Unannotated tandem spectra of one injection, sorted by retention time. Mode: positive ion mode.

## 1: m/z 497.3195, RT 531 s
strong (>30%): 497.3183
medium (5-30%): 133.0859 144.0768 177.1091 333.1867
weak (<5%): 166.0863 287.1453 289.1654 377.2170 413.2983 419.2176 481.2528 494.3097 494.8101 495.3116

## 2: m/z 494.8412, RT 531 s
strong (>30%): 133.0845 144.0751 177.1099 221.1355 233.0671 333.1878 375.1901 377.2153
medium (5-30%): 102.0659 178.1116 188.0992 189.0404 277.0907 289.1602 334.1886 419.2237 472.2951 482.2634

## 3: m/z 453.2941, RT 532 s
strong (>30%): 453.2919
medium (5-30%): 133.0833 177.1120 333.1866 450.7857
weak (<5%): 144.0754 161.0661 233.0730 289.1609 331.1690 450.2867 451.2880 451.7867

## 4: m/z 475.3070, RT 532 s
strong (>30%): 475.3074
medium (5-30%): 133.0850 177.1090 377.2136 473.3439
weak (<5%): 144.0759 199.0980 333.1848 421.2376 437.2453 472.2307 472.2904 472.7983

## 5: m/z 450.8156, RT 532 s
strong (>30%): 369.2971
medium (5-30%): 133.0856 134.0930 144.0755 177.1118 189.0412 233.0724 289.1614 333.1898 370.2994 377.2101 428.2718 437.2357
weak (<5%): 188.1057 218.0947 221.1364 277.0973 438.2417

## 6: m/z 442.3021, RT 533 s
strong (>30%): 124.0798 133.0856 151.0947 177.1093 289.1565 333.1896 347.3233 377.2161 419.2277 438.2360

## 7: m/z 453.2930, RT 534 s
strong (>30%): 453.2916
medium (5-30%): 333.1858 369.2963 370.2998 419.2133 437.2365 450.2840 450.7933
weak (<5%): 177.1137 371.3018

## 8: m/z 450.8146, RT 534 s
strong (>30%): 369.2975
medium (5-30%): 133.0856 370.2997
weak (<5%): 144.0782 166.0890 177.1093 217.1012 289.1603 333.1905 371.3011 428.2689 437.2378

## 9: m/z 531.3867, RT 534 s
strong (>30%): 531.3865
weak (<5%): 529.3801

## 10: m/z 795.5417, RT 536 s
strong (>30%): 795.5429
weak (<5%): 133.0850

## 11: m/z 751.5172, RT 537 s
strong (>30%): 751.5159
weak (<5%): 750.2158

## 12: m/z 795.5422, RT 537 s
strong (>30%): 795.5435
weak (<5%): 708.4860

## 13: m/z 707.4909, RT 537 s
strong (>30%): 707.4899
weak (<5%): 707.3276

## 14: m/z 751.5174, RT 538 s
strong (>30%): 751.5170
weak (<5%): 384.7520 748.5690

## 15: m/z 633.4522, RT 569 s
strong (>30%): 633.4543
weak (<5%): 283.2615

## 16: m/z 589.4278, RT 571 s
strong (>30%): 589.4288
weak (<5%): 283.2607

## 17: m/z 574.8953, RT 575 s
strong (>30%): 133.0863 134.0902 177.1111 289.1633 377.2189
medium (5-30%): 166.0890 188.0999 221.1367 283.2571

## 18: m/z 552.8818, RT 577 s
strong (>30%): 133.0850 144.0759 166.0875 177.1111 333.1864 377.2217 421.2353

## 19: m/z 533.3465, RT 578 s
strong (>30%): 533.3460
medium (5-30%): 133.0844 166.0874 177.1112 377.2112 531.3842
weak (<5%): 144.0756 221.1345 232.1255 333.1838 419.2188 421.2375

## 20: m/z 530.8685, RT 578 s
strong (>30%): 131.0662 133.0856 144.0746 166.0850 177.1113 188.0990 221.1353 333.1844 377.2108 421.2355 529.3634
medium (5-30%): 102.0673 134.0847 217.1028 331.1716 419.2244

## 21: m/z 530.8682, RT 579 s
strong (>30%): 133.0841 144.0758 166.0911 177.1111 333.1849 377.2182
medium (5-30%): 102.0650 188.0995 221.1359 243.1182 289.1618 331.1729

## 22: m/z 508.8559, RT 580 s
strong (>30%): 133.0843 144.0771 177.1113 289.1631 333.1873
medium (5-30%): 117.0895 155.0926 166.0859 178.1153 221.1349 377.2180 481.2678

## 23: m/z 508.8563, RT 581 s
strong (>30%): 133.0843 144.0748 166.0880 177.1096 221.1391
medium (5-30%): 265.1636 377.2100 481.2558

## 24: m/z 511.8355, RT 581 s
strong (>30%): 511.8352
medium (5-30%): 133.0867 166.0872 177.1131 509.3219

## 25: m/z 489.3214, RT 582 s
strong (>30%): 489.3216
medium (5-30%): 133.0868 144.0765 166.0877 177.1113 188.1011 377.2196
weak (<5%): 221.1360 333.1864 421.2610

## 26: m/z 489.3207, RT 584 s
strong (>30%): 489.3219
medium (5-30%): 133.0866 144.0773 166.0861 177.1116 481.2647

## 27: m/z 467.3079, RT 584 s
strong (>30%): 467.3060
weak (<5%): 133.0855 221.1351 464.3024 464.7961

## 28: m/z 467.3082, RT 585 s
strong (>30%): 467.3084
medium (5-30%): 177.1115 289.1626 377.2049

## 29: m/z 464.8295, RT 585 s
strong (>30%): 133.0878 144.0803 177.1080 221.1356

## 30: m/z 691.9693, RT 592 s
strong (>30%): 133.0843 144.0759 166.0877 177.1107 221.1400 313.3054
medium (5-30%): 134.0869 322.2302

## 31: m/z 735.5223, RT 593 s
strong (>30%): 735.5212

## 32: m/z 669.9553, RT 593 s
strong (>30%): 133.0829 144.0735 166.0880 177.1097 265.1665 377.2112
medium (5-30%): 131.0695 221.1419 311.2879 333.1873

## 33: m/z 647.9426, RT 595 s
strong (>30%): 133.0842 144.0757 155.0977 166.0886 177.1105 221.1392 333.1850 377.2135 646.3740
medium (5-30%): 419.2231 421.2413 645.4198

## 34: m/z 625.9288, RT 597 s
strong (>30%): 133.0852 144.0759 166.0872 177.1096 221.1362 283.2593 333.1834 377.2121
medium (5-30%): 269.2789 289.1599 313.3015 375.2030

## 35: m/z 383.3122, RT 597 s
strong (>30%): 368.3874 383.3117
medium (5-30%): 324.3612 338.3722 350.3734

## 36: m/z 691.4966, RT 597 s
strong (>30%): 691.4962
weak (<5%): 177.1077

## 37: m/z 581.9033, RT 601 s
strong (>30%): 133.0853 177.1114 221.1379 283.2613 284.2712 333.1874
medium (5-30%): 144.0771 166.0893 283.1696 311.2898 377.2064 427.3004 569.3079

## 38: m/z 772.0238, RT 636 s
strong (>30%): 133.0848 144.0746 177.1095 188.0994
medium (5-30%): 166.0883 221.1340 421.2434

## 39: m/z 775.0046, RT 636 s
strong (>30%): 775.0040
medium (5-30%): 144.0751 166.0878 177.1099 188.0989 221.1378 377.2140

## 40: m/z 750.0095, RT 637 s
strong (>30%): 133.0844 144.0742 166.0883 177.1112 221.1350 421.2294
medium (5-30%): 175.0900 188.1009 210.1130 232.1271 254.1438 353.2070 377.2140 455.3336 529.3609

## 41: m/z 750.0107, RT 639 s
strong (>30%): 117.0918 133.0846 166.0859 177.1113 178.1130 188.1039 210.1147 232.1265 254.1384 421.2419 543.3811
medium (5-30%): 144.0771 276.1518 377.2097 419.2166

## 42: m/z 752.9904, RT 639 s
strong (>30%): 752.9883
medium (5-30%): 133.0861 144.0767 177.1089 188.1013 232.1240

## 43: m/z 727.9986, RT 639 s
strong (>30%): 133.0868 144.0756 166.0891 177.1107
medium (5-30%): 117.0894 210.1178 221.1384 333.1851 349.1814 377.2153 421.2382 499.3532

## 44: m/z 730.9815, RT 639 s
strong (>30%): 730.9761
medium (5-30%): 133.0861 144.0762 166.0880 177.1115 188.1006 333.1827 378.2169 728.4567
weak (<5%): 210.1131 221.1370 254.1374 375.1927 377.2110 419.2348 422.2532 543.3897 728.5119

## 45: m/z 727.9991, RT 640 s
strong (>30%): 133.0849 144.0759 177.1102 188.1026 333.1900 377.2149 421.2369
medium (5-30%): 124.0770 134.0877 166.0890 178.1129 210.1182 221.1409 289.1628 334.1935 507.2847 515.3670 727.9995

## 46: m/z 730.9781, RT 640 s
strong (>30%): 730.9767
medium (5-30%): 133.0847 144.0769 166.0904 177.1110 178.1119 188.1015
weak (<5%): 197.2258 210.1129 221.1377 232.1264 314.2448 377.2100 421.2431 463.2673 729.0021

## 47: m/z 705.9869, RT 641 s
strong (>30%): 133.0846 144.0750 166.0883 177.1125 188.1012 210.1160 221.1351 421.2380
medium (5-30%): 155.0984 243.1172 333.1884 341.3394 377.2118 419.2213 427.3022 465.2675 701.3873

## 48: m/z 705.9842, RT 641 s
strong (>30%): 133.0858 144.0749 166.0873 177.1113 188.1031 377.2159 421.2386
medium (5-30%): 117.0914 155.0981 210.1140 221.1383 232.1288 333.1842 375.1989 419.2237 437.2282 471.3248 701.4018

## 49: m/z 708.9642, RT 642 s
strong (>30%): 708.9634
medium (5-30%): 133.0856 144.0764 166.0895 188.1019 377.2164
weak (<5%): 177.1103 221.1348 232.1241 333.1856 378.2168 385.3656 463.2368 701.3799

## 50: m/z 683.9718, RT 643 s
strong (>30%): 133.0849 144.0768 166.0887 177.1109 221.1380 377.2174
medium (5-30%): 102.0670 134.0866 178.1139 188.1025 210.1165 232.1287 314.2400 333.1839 378.2109 419.2269 421.2386 513.3685

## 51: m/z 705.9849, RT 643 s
strong (>30%): 133.0866 144.0761 166.0878 177.1101 188.1013 254.1389 377.2141 399.2602 529.3678

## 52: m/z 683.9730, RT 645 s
strong (>30%): 133.0851 144.0769 177.1112 188.1021 221.1348 377.2165
medium (5-30%): 97.1024 166.0897 178.1152 210.1116 429.2785 507.2658 657.3671

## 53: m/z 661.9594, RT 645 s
strong (>30%): 133.0850 144.0755 177.1105 377.2148 421.2373
medium (5-30%): 166.0873 175.0945 178.1165 188.0995 210.1126 221.1364 283.1708 289.1620 333.1899 465.2659 551.3035 613.3373 657.3671

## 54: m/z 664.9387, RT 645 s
strong (>30%): 664.9393
medium (5-30%): 133.0859 144.0740
weak (<5%): 122.0655 166.0918 177.1129 188.1032 210.1146 221.1402 289.1624 377.2116 378.2206 391.1990 413.2770 421.2399 485.3434 551.2939 657.3717

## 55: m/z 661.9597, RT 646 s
strong (>30%): 133.0847 144.0745 166.0885 177.1101 188.1004 333.1870 377.2128 659.4667
medium (5-30%): 102.0666 210.1154 221.1373 232.1299 265.1614 289.1612 378.2180 421.2376 471.3361 657.3719

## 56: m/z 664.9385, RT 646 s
strong (>30%): 664.9385
medium (5-30%): 133.0851 144.0751 188.1009
weak (<5%): 166.0882 177.1129 210.1115 232.1306 377.2153 413.2822 419.2253 421.2332

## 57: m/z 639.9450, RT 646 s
strong (>30%): 133.0850 144.0774 166.0886 177.1102 221.1367 333.1841 377.2148 421.2398
medium (5-30%): 117.0902 134.0861 155.1012 188.1013 232.1246 309.1946 419.2244 513.3729 551.3003 613.3426

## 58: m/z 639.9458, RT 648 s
strong (>30%): 124.0822 133.0855 144.0750 166.0887 177.1114 188.1010 221.1382 333.1883 377.2134
medium (5-30%): 134.0882 155.0983 178.1163 210.1140 265.1601 421.2382 463.2498 487.3300 613.3348

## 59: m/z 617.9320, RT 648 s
strong (>30%): 133.0845 144.0750 166.0880 177.1119 377.2151 615.4379
medium (5-30%): 102.0672 124.0768 188.1003 210.1146 221.1384 265.1670 419.2372 421.2325 441.3166 463.2519 569.3140 613.3434

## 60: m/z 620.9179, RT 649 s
strong (>30%): 620.9114
medium (5-30%): 133.0860 144.0744 177.1102
weak (<5%): 166.0867 188.1051 333.1888 334.1881 377.2166 421.2393 463.2499 569.3179

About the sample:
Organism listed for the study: Homo sapiens
Instrument: maXis
Preparation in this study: Dust extracts analysed by reversed-phase LC on a Bruker maXis QTOF, positive mode data-dependent MS/MS, m/z 50-2000, 16 min gradient.
Material: child mattress dust
Health: asthma
Title: Mattress Dust
Accession: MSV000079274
